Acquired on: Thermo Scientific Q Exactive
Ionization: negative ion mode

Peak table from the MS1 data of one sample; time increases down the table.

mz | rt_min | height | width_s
295.050 | 9.34 | 2.2e5 | 11
395.002 | 9.34 | 2.1e5 | 12
165.040 | 9.34 | 1.5e5 | 24
130.043 | 9.35 | 1.7e5 | 5
87.045 | 9.36 | 4.3e5 | 29
158.939 | 9.36 | 2.1e5 | 12
153.868 | 9.37 | 2.0e5 | 14
322.069 | 9.37 | 2.5e5 | 8
99.926 | 9.37 | 1.5e5 | 14
101.061 | 9.38 | 4.8e5 | 4
135.894 | 9.38 | 7.1e5 | 12
132.900 | 9.38 | 3.1e5 | 10
137.892 | 9.38 | 2.3e5 | 9
76.970 | 9.38 | 2.3e5 | 9
199.170 | 9.38 | 2.2e5 | 215
117.928 | 9.38 | 1.5e5 | 12
131.140 | 9.38 | 1.5e5 | 3
254.015 | 9.39 | 7.0e5 | 48
173.056 | 9.39 | 4.4e5 | 13
155.865 | 9.40 | 1.3e5 | 13
119.947 | 9.41 | 3.6e5 | 3
115.040 | 9.41 | 4.1e5 | 2
194.905 | 9.41 | 2.1e5 | 10
147.045 | 9.42 | 6.1e5 | 2
219.175 | 9.43 | 1.1e5 | 50
87.045 | 9.43 | 4.0e5 | 2
124.984 | 9.43 | 1.8e5 | 25
106.041 | 9.44 | 2.6e5 | 2
76.970 | 9.45 | 2.4e5 | 4
147.045 | 9.45 | 5.2e5 | 3
170.079 | 9.45 | 1.5e5 | 26
196.994 | 9.45 | 1.2e5 | 28
119.947 | 9.46 | 4.8e5 | 3
101.061 | 9.46 | 4.7e5 | 8
94.925 | 9.46 | 3.4e5 | 5
357.109 | 9.46 | 2.8e5 | 13
115.040 | 9.47 | 4.6e5 | 5
171.139 | 9.47 | 3.3e5 | 321
130.957 | 9.48 | 1.1e5 | 23
155.035 | 9.49 | 1.2e5 | 12
157.123 | 9.49 | 5.5e5 | 315
147.045 | 9.49 | 4.3e5 | 9
94.925 | 9.49 | 3.4e5 | 2
132.094 | 9.50 | 5.1e5 | 30
113.060 | 9.50 | 1.1e5 | 33
242.078 | 9.51 | 5.8e5 | 24
129.092 | 9.51 | 2.4e5 | 160
250.111 | 9.51 | 1.9e5 | 21
329.152 | 9.51 | 1.6e5 | 30
155.027 | 9.51 | 1.2e5 | 121
143.107 | 9.51 | 4.9e5 | 257
284.167 | 9.51 | 1.2e5 | 16
119.947 | 9.52 | 4.8e5 | 5
76.970 | 9.52 | 2.2e5 | 6
190.043 | 9.52 | 1.9e5 | 18
121.014 | 9.52 | 1.2e5 | 60
131.042 | 9.53 | 2.6e5 | 20
74.024 | 9.53 | 1.1e5 | 3
236.105 | 9.53 | 1.3e5 | 31
92.928 | 9.54 | 5.8e5 | 20
261.182 | 9.54 | 5.7e5 | 16
96.970 | 9.54 | 2.4e5 | 31
86.025 | 9.54 | 1.4e5 | 83
87.045 | 9.54 | 4.4e5 | 12
167.021 | 9.54 | 4.0e5 | 17
283.164 | 9.55 | 7.9e5 | 17
85.999 | 9.55 | 5.4e5 | 5
188.046 | 9.55 | 5.3e5 | 21
268.122 | 9.55 | 4.0e5 | 24
131.139 | 9.55 | 2.2e5 | 12
166.064 | 9.55 | 1.3e5 | 16
278.054 | 9.56 | 1.3e5 | 13
175.001 | 9.56 | 2.3e5 | 23
74.024 | 9.57 | 1.2e5 | 2
95.980 | 9.57 | 1.1e5 | 31
184.927 | 9.57 | 1.6e5 | 17
106.041 | 9.57 | 1.2e5 | 2
89.024 | 9.58 | 8.3e5 | 126
173.004 | 9.58 | 5.8e5 | 27
265.075 | 9.58 | 2.2e5 | 82
228.064 | 9.58 | 1.6e5 | 23
156.001 | 9.58 | 1.5e5 | 97
256.236 | 9.58 | 1.5e5 | 182
379.030 | 9.58 | 1.2e5 | 16
94.925 | 9.58 | 4.2e5 | 3
267.090 | 9.58 | 1.5e5 | 65
96.960 | 9.59 | 1.8e5 | 7
210.931 | 9.59 | 1.3e5 | 20
130.138 | 9.59 | 1.2e5 | 6
343.054 | 9.59 | 7.9e5 | 19
210.949 | 9.59 | 1.8e5 | 18
221.990 | 9.60 | 9.1e5 | 19
101.061 | 9.60 | 4.6e5 | 12
76.970 | 9.60 | 2.2e5 | 13
154.947 | 9.60 | 1.4e5 | 24
131.138 | 9.61 | 2.4e5 | 15
120.016 | 9.61 | 1.5e5 | 55
156.030 | 9.61 | 1.4e5 | 8
115.040 | 9.61 | 4.4e5 | 4
121.944 | 9.61 | 1.9e5 | 21
85.999 | 9.62 | 4.4e5 | 2
182.930 | 9.62 | 3.1e5 | 18
208.934 | 9.63 | 3.2e5 | 23
160.842 | 9.63 | 1.6e5 | 5
162.839 | 9.63 | 1.5e5 | 7
211.946 | 9.63 | 1.8e5 | 21
94.925 | 9.65 | 3.6e5 | 2
119.947 | 9.66 | 5.2e5 | 10
116.928 | 9.67 | 2.9e5 | 2
74.024 | 9.68 | 1.1e5 | 3
115.040 | 9.69 | 4.5e5 | 13
131.140 | 9.70 | 1.4e5 | 2
120.020 | 9.70 | 1.1e5 | 33
87.045 | 9.70 | 4.3e5 | 11
116.928 | 9.70 | 2.5e5 | 8
200.020 | 9.71 | 5.0e5 | 15
83.025 | 9.71 | 3.6e5 | 9
256.059 | 9.73 | 1.5e5 | 51
283.264 | 9.75 | 4.5e5 | 208
235.953 | 9.75 | 2.0e5 | 36
181.966 | 9.75 | 4.5e5 | 9
183.963 | 9.75 | 1.4e5 | 10
232.068 | 9.75 | 1.1e5 | 26
101.061 | 9.76 | 4.4e5 | 4
83.025 | 9.76 | 3.9e5 | 3
205.050 | 9.76 | 1.3e5 | 18
132.900 | 9.76 | 1.1e5 | 14
328.962 | 9.77 | 1.2e5 | 8
130.051 | 9.78 | 1.6e5 | 6
165.019 | 9.79 | 1.4e5 | 7
282.084 | 9.80 | 5.9e5 | 41
124.052 | 9.81 | 3.6e5 | 1
543.015 | 9.81 | 1.4e5 | 10
418.000 | 9.82 | 1.8e5 | 15
273.000 | 9.82 | 1.3e5 | 31
106.041 | 9.83 | 1.5e5 | 1
87.045 | 9.84 | 4.1e5 | 18
96.045 | 9.84 | 1.2e5 | 15
124.051 | 9.86 | 6.9e5 | 2
521.033 | 9.86 | 2.5e5 | 14
286.978 | 9.86 | 1.4e5 | 28
130.051 | 9.86 | 1.8e5 | 6
184.025 | 9.86 | 1.2e5 | 15
83.025 | 9.87 | 4.1e5 | 2
129.056 | 9.87 | 3.3e5 | 381
119.035 | 9.87 | 1.3e5 | 15
140.035 | 9.88 | 2.4e5 | 17
123.962 | 9.88 | 6.5e5 | 6
138.019 | 9.88 | 4.2e5 | 16
74.024 | 9.88 | 1.2e5 | 9
83.025 | 9.89 | 4.6e5 | 3
87.009 | 9.89 | 2.2e5 | 12
81.953 | 9.91 | 1.2e5 | 40
187.003 | 9.91 | 2.4e5 | 45
277.084 | 9.91 | 1.9e5 | 26
125.007 | 9.92 | 5.4e5 | 36
499.051 | 9.92 | 3.6e5 | 12
106.981 | 9.92 | 1.7e5 | 35
646.047 | 9.92 | 1.1e5 | 12
251.018 | 9.92 | 2.1e5 | 18
87.009 | 9.93 | 1.8e5 | 4
101.061 | 9.94 | 4.7e5 | 7
126.011 | 9.94 | 3.8e5 | 40
125.004 | 9.94 | 2.7e5 | 27
624.065 | 9.94 | 1.5e5 | 12
150.023 | 9.94 | 1.5e5 | 14
250.025 | 9.94 | 1.2e5 | 15
115.076 | 9.95 | 4.6e5 | 35
83.025 | 9.95 | 4.6e5 | 2
105.989 | 9.95 | 4.3e5 | 4
134.047 | 9.98 | 4.6e5 | 17
124.051 | 9.98 | 8.9e5 | 7
123.961 | 10.01 | 2.6e5 | 3
74.024 | 10.03 | 1.1e5 | 3
115.040 | 10.03 | 4.2e5 | 10
128.072 | 10.03 | 2.1e5 | 56
87.009 | 10.04 | 2.0e5 | 11
131.139 | 10.04 | 1.2e5 | 8
83.025 | 10.05 | 4.3e5 | 3
130.037 | 10.05 | 3.0e5 | 2
105.989 | 10.06 | 5.0e5 | 5
115.076 | 10.06 | 4.8e5 | 84
105.989 | 10.09 | 5.1e5 | 3
131.138 | 10.09 | 1.3e5 | 7
130.137 | 10.10 | 2.2e5 | 2
247.166 | 10.11 | 3.6e5 | 15
356.171 | 10.11 | 1.4e5 | 88
83.025 | 10.13 | 4.1e5 | 4
87.045 | 10.13 | 3.6e5 | 1
101.061 | 10.14 | 4.3e5 | 5
241.086 | 10.14 | 2.0e5 | 50
123.963 | 10.15 | 6.4e5 | 6
101.061 | 10.16 | 4.2e5 | 2
171.102 | 10.17 | 2.0e5 | 19
87.045 | 10.20 | 4.0e5 | 5
124.052 | 10.21 | 5.9e5 | 3
122.976 | 10.21 | 2.5e5 | 43
131.139 | 10.21 | 1.2e5 | 7
207.051 | 10.23 | 1.3e5 | 26
123.962 | 10.24 | 4.9e5 | 5
